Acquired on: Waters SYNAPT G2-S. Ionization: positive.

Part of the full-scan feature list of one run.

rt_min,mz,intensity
2.73,175.918,9.3e2
2.73,101.007,8.8e2
2.73,376.035,8.7e2
2.73,184.944,8.2e2
2.73,273.051,8.0e2
2.73,261.062,7.6e2
2.73,222.942,6.3e2
2.73,176.036,6.1e2
2.73,236.972,5.8e2
2.73,232.970,5.7e2
2.73,268.067,5.5e2
2.73,146.022,4.6e2
2.73,123.028,4.4e2
2.73,347.028,4.1e2
2.73,488.922,3.6e2
2.75,406.933,8.8e2
2.75,359.035,7.9e2
2.75,217.091,7.9e2
2.75,167.972,7.3e2
2.75,317.080,7.1e2
2.75,235.995,6.4e2
2.75,161.529,5.8e2
2.75,336.131,5.4e2
2.75,144.020,5.1e2
2.75,310.975,4.6e2
2.75,136.061,4.2e2
2.77,229.017,2.6e3
2.77,249.053,2.5e3
2.77,163.025,1.1e3
2.77,305.081,9.8e2
2.77,359.040,8.8e2
2.77,153.048,6.4e2
2.77,319.097,5.4e2
2.77,212.032,5.4e2
2.77,370.976,5.2e2
2.77,241.025,4.5e2
2.77,218.110,4.3e2
2.77,148.974,4.1e2
2.79,277.029,9.3e2
2.79,400.928,7.4e2
2.79,140.985,5.9e2
2.79,234.980,5.5e2
2.79,194.117,4.2e2
2.80,247.102,1.1e3
2.80,233.066,7.0e2
2.80,422.903,6.7e2
2.80,260.029,4.5e2
2.80,250.115,3.6e2
2.82,157.083,1.6e3
2.82,162.053,1.1e3
2.82,251.105,9.4e2
2.82,224.996,9.0e2
2.82,290.123,7.6e2
2.82,243.952,6.7e2
2.82,292.937,5.8e2
2.82,226.994,4.4e2
2.82,294.969,4.2e2
2.84,255.045,2.9e3
2.84,219.052,2.8e3
2.84,359.075,7.3e2
2.84,290.129,7.1e2
2.84,249.117,6.9e2
2.84,143.969,6.8e2
2.84,233.070,6.4e2
2.84,102.997,4.2e2
2.85,379.026,2.7e3
2.85,203.075,1.8e3
2.85,120.953,1.5e3
2.85,218.993,9.1e2
2.85,296.015,7.7e2
2.85,306.949,6.8e2
2.85,257.045,6.8e2
2.85,189.072,6.5e2
2.85,406.942,6.5e2
2.85,250.876,6.2e2
2.85,290.134,5.4e2
2.85,149.022,5.2e2
2.85,157.966,5.0e2
2.85,230.018,4.9e2
2.85,152.013,4.8e2
2.85,136.024,4.6e2
2.85,226.014,4.2e2
2.87,343.062,6.5e2
2.87,133.007,5.9e2
2.87,190.010,5.7e2
2.87,312.963,3.7e2
2.89,273.047,9.7e2
2.89,365.105,9.3e2
2.89,248.943,8.2e2
2.89,319.029,7.8e2
2.89,285.038,7.5e2
2.89,271.075,6.6e2
2.89,231.014,6.1e2
2.89,141.011,4.3e2
2.89,178.122,4.2e2
2.89,375.121,3.3e2
2.91,113.963,1.2e3
2.91,208.993,1.2e3
2.91,210.064,1.1e3
2.91,201.074,8.4e2
2.91,295.010,7.4e2
2.91,162.968,6.6e2
2.91,268.069,6.6e2
2.91,355.027,6.4e2
2.91,438.042,5.3e2
2.91,238.010,5.2e2
2.91,250.945,4.7e2
2.91,136.970,4.5e2
2.91,261.059,4.3e2
2.92,161.979,2.0e3
2.92,196.951,2.0e3
2.92,249.988,8.8e2
2.92,229.980,8.7e2
2.92,245.949,7.2e2
2.92,139.978,6.0e2
2.92,169.007,5.3e2
2.92,158.974,5.1e2
2.92,247.075,4.6e2
2.92,305.954,4.4e2
2.92,232.974,4.3e2
2.92,178.983,4.2e2
2.92,166.959,4.2e2
2.92,176.967,4.2e2
2.94,184.947,1.3e3
2.94,237.004,1.0e3
2.94,284.947,8.3e2
2.94,327.013,5.9e2
2.94,206.059,5.8e2
2.94,210.929,5.6e2
2.94,207.015,3.6e2
2.96,187.999,1.6e3
2.96,235.038,7.5e2
2.96,240.993,6.8e2
2.96,310.972,5.8e2
2.96,185.996,4.8e2
2.96,183.974,4.2e2
2.96,261.998,3.7e2
2.96,139.955,3.6e2
2.97,287.022,1.4e3
2.97,235.043,8.7e2
2.97,198.987,5.6e2
2.97,218.929,5.3e2
2.97,221.009,5.1e2
2.97,275.105,5.0e2
2.97,370.982,4.4e2
2.97,504.898,3.7e2
2.99,327.053,8.5e2
2.99,304.949,8.1e2
2.99,275.109,6.6e2
2.99,277.019,6.1e2
2.99,326.952,5.9e2
2.99,318.031,3.8e2
2.99,182.962,3.7e2
2.99,183.010,3.6e2
3.01,289.123,1.9e3
3.01,181.976,1.4e3
3.01,277.063,9.5e2
3.01,368.988,7.0e2
3.01,235.997,6.5e2
3.01,250.878,6.1e2
3.01,235.048,4.3e2
3.01,375.125,4.1e2
3.01,115.069,4.0e2
3.01,380.978,4.0e2
3.01,369.979,3.9e2
3.01,164.938,3.6e2
3.01,210.969,3.3e2
3.03,254.158,2.1e3
3.03,135.023,2.1e3
3.03,283.042,1.3e3
3.03,143.028,1.1e3
3.03,308.952,6.2e2
3.03,355.024,5.5e2
3.03,323.079,5.0e2
3.03,244.980,4.4e2
3.04,162.030,1.6e3
3.04,202.106,1.1e3
3.04,259.028,7.6e2
3.04,290.124,7.4e2
3.04,236.014,7.3e2
3.04,244.083,5.9e2
3.07,136.930,5.4e3
3.07,273.050,1.3e3
3.07,182.971,1.2e3
3.07,201.072,7.5e2
3.07,211.008,6.9e2
3.07,289.086,6.8e2
3.07,141.030,5.6e2
3.07,244.087,5.0e2
3.07,411.180,4.4e2
3.07,128.012,3.7e2
3.07,255.041,3.5e2
3.09,196.928,1.1e3
3.09,385.061,9.7e2
3.09,224.051,7.9e2
3.09,138.964,7.5e2
3.09,156.042,7.4e2
3.09,234.977,6.3e2
3.09,155.973,6.3e2
3.09,263.994,6.1e2
